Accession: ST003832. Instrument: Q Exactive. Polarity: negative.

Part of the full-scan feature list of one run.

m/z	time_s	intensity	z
837.126	428	5.7e4	-
813.171	428	5.0e4	-
237.062	428	4.6e4	-
96.009	428	4.3e4	-
338.074	429	2.3e5	1
119.035	430	5.1e5	-
217.036	430	4.1e5	-
293.052	430	1.9e5	-
134.049	430	1.9e5	-
436.092	430	1.6e5	-
854.140	430	1.1e5	-
777.104	430	1.0e5	-
187.073	430	9.8e4	-
290.089	430	8.8e4	-
891.208	430	8.5e4	-
234.976	430	6.2e4	-
269.078	430	5.7e4	-
932.169	430	5.4e4	-
335.080	430	4.8e4	-
377.074	430	4.8e4	-
251.078	430	4.7e4	-
162.970	430	4.5e4	-
318.065	430	4.2e4	-
519.080	431	1.5e5	-
260.041	431	5.3e4	-
305.069	431	1.3e5	-
178.044	431	1.3e5	-
186.017	431	1.2e5	-
379.053	431	1.2e5	-
128.981	431	5.3e4	-
481.101	431	4.9e4	-
173.028	431	4.7e4	-
249.062	431	4.5e4	-
776.106	431	4.5e4	-
246.062	431	4.4e4	-
436.079	432	2.1e5	-
247.046	433	3.9e5	1
121.030	433	3.3e5	-
157.015	433	8.2e4	-
381.086	433	7.8e4	-
189.029	433	7.0e4	-
295.031	433	5.1e4	-
518.083	433	4.2e4	-
393.085	434	3.3e5	-
453.105	434	2.1e5	-
491.086	434	9.2e4	-
257.050	434	8.1e4	-
157.026	434	4.9e5	-
323.027	434	4.1e5	1
127.004	434	3.4e5	-
223.046	434	3.3e5	-
113.036	434	3.1e5	-
207.052	434	2.8e5	-
457.091	434	2.0e5	1
116.035	434	1.9e5	-
247.027	434	1.6e5	-
149.009	434	1.4e5	-
415.074	434	1.1e5	-
395.048	434	1.1e5	-
348.075	434	9.7e4	-
161.046	434	9.4e4	-
339.058	434	8.1e4	-
346.060	434	8.0e4	1
287.041	434	7.6e4	-
305.016	434	7.2e4	-
173.046	434	7.2e4	-
333.047	434	5.5e4	-
274.029	434	5.4e4	-
555.086	434	5.1e4	-
246.031	434	4.5e4	-
169.015	435	4.4e5	-
71.014	435	3.9e5	-
142.015	435	2.0e5	-
143.035	435	2.0e5	-
189.041	435	1.9e5	-
229.047	435	1.2e5	-
171.067	435	1.1e5	-
349.053	435	1.0e5	-
201.005	435	6.3e4	-
284.032	435	5.4e4	-
536.107	435	5.3e4	-
432.060	435	5.1e4	-
320.100	435	4.7e4	-
193.036	435	4.2e4	-
275.041	437	3.1e5	-
365.054	437	2.2e5	1
319.049	437	1.7e5	-
351.039	437	1.3e5	-
291.036	437	8.9e4	-
263.041	437	7.1e4	-
291.054	437	6.7e4	-
421.044	437	5.8e4	-
406.068	437	5.6e4	-
440.074	437	5.2e4	-
504.081	437	5.1e4	-
447.060	437	4.8e4	-
505.064	437	4.8e4	-
273.026	437	4.0e5	-
407.065	437	3.8e5	-
274.057	437	3.7e5	1
